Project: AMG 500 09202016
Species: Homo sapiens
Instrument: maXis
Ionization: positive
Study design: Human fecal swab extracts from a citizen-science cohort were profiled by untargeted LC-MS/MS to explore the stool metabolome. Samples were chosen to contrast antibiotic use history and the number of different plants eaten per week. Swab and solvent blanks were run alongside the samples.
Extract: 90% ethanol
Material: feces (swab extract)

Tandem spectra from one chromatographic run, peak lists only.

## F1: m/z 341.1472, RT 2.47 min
<mass_to_charge>341.1437 105.0716 118.0732 305.0375 111.0553 87.0564 84.0845 335.1396 217.0687 244.0848 181.0681 236.0799 273.1007 169.0665 133.0861 134.0821 156.0689 181.0835</mass_to_charge>
<rel_int>100 26 23 23 20 19 19 19 18 18 17 17 17 16 16 16 16 16</rel_int>

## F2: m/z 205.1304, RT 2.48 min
<mass_to_charge>205.1334 196.0966 178.1187 121.0818 135.1167 115.9984 160.0745 163.0667 134.0916 143.0472 187.0748 192.0129</mass_to_charge>
<rel_int>100 26 23 12 11 10 10 10 10 8 7 7</rel_int>

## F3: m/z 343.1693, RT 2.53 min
<mass_to_charge>343.1671 341.1515 180.1044 325.1488 217.0726 150.0649 122.0620 341.1913 248.1141 155.0827 307.1551 193.1396 206.0749 202.0819 210.0950 185.0355 341.1083 94.0321</mass_to_charge>
<rel_int>100 16 8 8 7 6 6 6 5 5 5 5 4 4 4 4 4 4</rel_int>

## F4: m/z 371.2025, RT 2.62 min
<mass_to_charge>371.2010 98.0991 325.1185 369.1810 86.0959 135.1150 369.2252 349.1292 137.0578 156.0733 124.0771 188.0720 302.1026 205.0923 351.2292 211.0692 131.0897 320.1263</mass_to_charge>
<rel_int>100 13 10 10 9 9 9 8 7 7 7 7 7 7 7 6 6 6</rel_int>

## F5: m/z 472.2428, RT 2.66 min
<mass_to_charge>180.1015 347.1597 470.2648 303.1701 345.1795 472.2436 345.1459 215.1266 181.1068 124.0780 168.0676 133.0872 304.1776 89.0609 166.0847 138.0895 211.1241 346.1420</mass_to_charge>
<rel_int>100 69 49 43 20 20 15 13 12 11 9 8 8 7 7 7 6 6</rel_int>

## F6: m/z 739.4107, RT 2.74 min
<mass_to_charge>739.4096 180.1025 737.4214 305.1614 407.2195 133.0831 128.0659 216.1266 105.0699 591.3120 89.0621 215.1267 280.1143 449.1836 222.1153 301.1536 355.1655 569.3053</mass_to_charge>
<rel_int>100 3 2 2 2 2 2 2 2 2 2 2 2 2 2 2 2 2</rel_int>

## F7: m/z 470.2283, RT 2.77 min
<mass_to_charge>345.1442 346.1487 470.2339 180.0973 468.3064 213.1384 347.1530 317.1517 213.1028 327.1353 284.1219 120.0821 227.1164 166.0511 285.1225 287.1367</mass_to_charge>
<rel_int>100 17 15 6 6 6 5 5 5 5 4 4 4 3 3 3</rel_int>

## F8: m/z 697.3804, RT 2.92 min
<mass_to_charge>280.1169 407.2175 208.0969 343.1629 252.1230 262.1062 405.2006 281.1205 210.1097 344.1728 408.2205 282.1365 379.2224 264.1230 387.1899 192.1013 301.1526 389.2046</mass_to_charge>
<rel_int>100 34 18 18 17 14 13 11 10 9 9 8 8 7 7 6 6 6</rel_int>

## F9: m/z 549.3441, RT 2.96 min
<mass_to_charge>299.1754 549.3435 300.1817 547.3282 225.1390 301.1855 425.2669 226.1444 271.1438 241.1674 227.1517 424.2586 197.1084 285.1644 164.0716 211.1245 240.1613</mass_to_charge>
<rel_int>100 85 71 34 15 12 10 9 7 6 5 5 5 4 4 4 3</rel_int>

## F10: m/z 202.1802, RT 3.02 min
<mass_to_charge>202.1821 184.1700 174.1821 177.9582 158.1615 132.9562 81.0679 137.0909 119.0826 118.0620 157.1785</mass_to_charge>
<rel_int>100 31 25 13 11 9 9 8 7 6 6</rel_int>

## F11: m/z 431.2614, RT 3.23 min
<mass_to_charge>431.2620 413.3037 227.1797 145.0998 161.1350 171.1395 159.1158 429.2568 414.3196 426.4092 239.1840 315.2154 205.0808 429.7231 293.0999 129.0663 255.2113 137.1321</mass_to_charge>
<rel_int>100 18 5 5 4 3 3 3 3 2 2 2 2 2 2 2 2 2</rel_int>

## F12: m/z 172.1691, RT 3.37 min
<mass_to_charge>172.1710 153.1270 88.0730 131.9492 150.0155 130.9678</mass_to_charge>
<rel_int>100 7 6 6 6 3</rel_int>

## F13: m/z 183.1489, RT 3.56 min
<mass_to_charge>156.1371 183.1511 136.9487 113.0561 97.9710 159.9628 165.1558</mass_to_charge>
<rel_int>100 71 11 10 9 7 6</rel_int>

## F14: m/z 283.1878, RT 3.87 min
<mass_to_charge>283.1905 143.1141 90.0607 134.9711 207.1182 105.0700 152.0764 281.1300 89.0602 247.1713 149.1218 207.2078</mass_to_charge>
<rel_int>100 12 12 12 10 9 9 8 7 6 4 3</rel_int>

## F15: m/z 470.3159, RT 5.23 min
<mass_to_charge>283.2627 284.2635 89.0590 239.2354 95.0841 109.1006 133.0840 81.0695 177.1092</mass_to_charge>
<rel_int>100 24 14 7 6 4 3 3 3</rel_int>

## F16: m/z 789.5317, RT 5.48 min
<mass_to_charge>789.5323 309.2787 310.2823 785.5833 507.2791 311.2873 787.5139 768.5534 547.3880 134.0914 284.2675 133.0890 487.3799 367.3267 607.4182 283.2599 89.0618</mass_to_charge>
<rel_int>100 4 3 1 1 1 1 1 1 1 1 1 1 1 1 1 1</rel_int>

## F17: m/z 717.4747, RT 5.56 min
<mass_to_charge>717.4759 199.1697 283.2630 714.5270 715.4683 200.1773 171.1359 715.5330 172.1391 309.2789 284.2710 573.3683 133.0865 95.0865 227.1994 177.1144 533.2819</mass_to_charge>
<rel_int>100 3 2 2 1 1 1 1 1 1 1 1 1 1 1 1 1</rel_int>

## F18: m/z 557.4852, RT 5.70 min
<mass_to_charge>557.4849 319.2025 499.4651 311.3596 500.4665 275.1679 130.1492 283.3224 261.1882 312.3658 554.9750 301.1878 320.2102 165.1263 513.4458 554.4700 285.3291 95.1058</mass_to_charge>
<rel_int>100 10 6 4 3 3 2 1 1 1 1 1 1 1 1 1 1 1</rel_int>

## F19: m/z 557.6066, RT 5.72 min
<mass_to_charge>557.6056 319.2740 554.5933 555.1006 499.5754 128.1627 133.1450 555.6038 165.1607 177.1835 275.2332 500.5817 261.2443 513.5635 87.0812 329.2964 95.1273 556.0997</mass_to_charge>
<rel_int>100 6 4 2 2 2 2 1 1 1 1 1 1 1 1 1 1 1</rel_int>

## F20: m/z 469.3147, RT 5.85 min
<mass_to_charge>469.3141 311.2917 312.2962 231.0885 187.0421 89.0608</mass_to_charge>
<rel_int>100 3 1 1 1 1</rel_int>

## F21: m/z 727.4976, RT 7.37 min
<mass_to_charge>727.4968 501.3022 227.1999 413.2527 724.5391 228.2046 725.5287 502.3059 311.2982 414.2520 255.2325 117.0893 473.2676 723.5317 369.2185 319.1317</mass_to_charge>
<rel_int>100 5 3 2 1 1 1 1 1 1 1 1 1 1 1 1</rel_int>

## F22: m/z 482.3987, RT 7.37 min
<mass_to_charge>482.3999 464.3884 465.3922 435.3879 310.2123 336.2314 159.1046 119.0734 436.3946 308.2389</mass_to_charge>
<rel_int>100 78 25 7 6 4 4 4 3 3</rel_int>

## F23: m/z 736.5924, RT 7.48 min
<mass_to_charge>736.5957 227.2012 311.2939 143.1048 283.2591 255.2295 199.1716 312.2928 228.2014 733.5143 83.0849 144.1083 732.5110 171.1390 734.4878 115.0790 235.1705 359.2729</mass_to_charge>
<rel_int>100 28 13 8 7 6 5 5 3 3 3 2 2 2 2 1 1 1</rel_int>

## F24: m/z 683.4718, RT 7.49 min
<mass_to_charge>683.4709 457.2782 458.2763 227.1975 562.4229 275.1088 413.2508 429.2336 399.2707 311.2916 363.1637 279.1297 409.2701 681.4905 205.1335 283.2624 255.2405 228.1974</mass_to_charge>
<rel_int>100 25 7 2 2 2 2 2 1 1 1 1 1 1 1 1 1 1</rel_int>

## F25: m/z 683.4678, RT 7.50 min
<mass_to_charge>683.4719 457.2768 458.2818 311.2966 227.1965 275.1117 409.2714 681.5005 680.5235 177.1163 429.2445 562.4258 187.1512 121.1000 485.3123 255.2355 133.0888 410.2734</mass_to_charge>
<rel_int>100 15 7 4 4 3 2 2 2 2 2 2 2 2 2 1 1 1</rel_int>

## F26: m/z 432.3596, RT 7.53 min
<mass_to_charge>191.1050 98.9833 432.3544 151.0727 192.1079 189.0917 137.0587 165.0851 430.3787 430.4031 152.0809 177.0896 167.0694 414.3545 190.0950 135.0801 159.1908 164.0811</mass_to_charge>
<rel_int>100 96 48 22 18 17 16 15 14 13 13 13 12 12 12 11 10 10</rel_int>

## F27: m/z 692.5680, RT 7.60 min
<mass_to_charge>692.5689 227.2010 414.2980 552.5329 228.2043 311.2972 689.5316 553.5455 143.1042 283.2600 415.3000 689.4563 690.5233 339.2683 149.1287 199.1655</mass_to_charge>
<rel_int>100 41 9 7 4 4 3 3 3 2 2 2 2 2 1 1</rel_int>

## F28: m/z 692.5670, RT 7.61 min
<mass_to_charge>692.5672 227.2004 414.3001 552.5319 228.2032 201.1633 311.2951 133.1008 690.4603 415.3057 121.1018 143.1052 553.5363 339.2593 357.2798 199.1690 689.4888 238.1423</mass_to_charge>
<rel_int>100 39 19 6 5 4 4 3 3 3 3 2 2 2 2 2 2 2</rel_int>

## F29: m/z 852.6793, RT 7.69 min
<mass_to_charge>852.6777 227.1995 255.2316 283.2630 199.1679 256.2339 808.0018 171.1375 228.2031 848.5732 311.2907 849.5981 284.2637 265.2498 312.2924 181.1565 167.1420 530.5007</mass_to_charge>
<rel_int>100 19 17 7 5 4 4 4 2 2 2 2 1 1 1 1 1 1</rel_int>

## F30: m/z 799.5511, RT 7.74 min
<mass_to_charge>799.5537 227.1996 795.5888 545.3336 283.2614 797.5702 517.2974 255.2286 573.3672 175.1343 796.6138 256.2356 485.3074 599.3757 457.2784 200.1778 228.2029 453.3200</mass_to_charge>
<rel_int>100 4 2 2 2 2 1 1 1 1 1 1 1 1 1 1 1 1</rel_int>
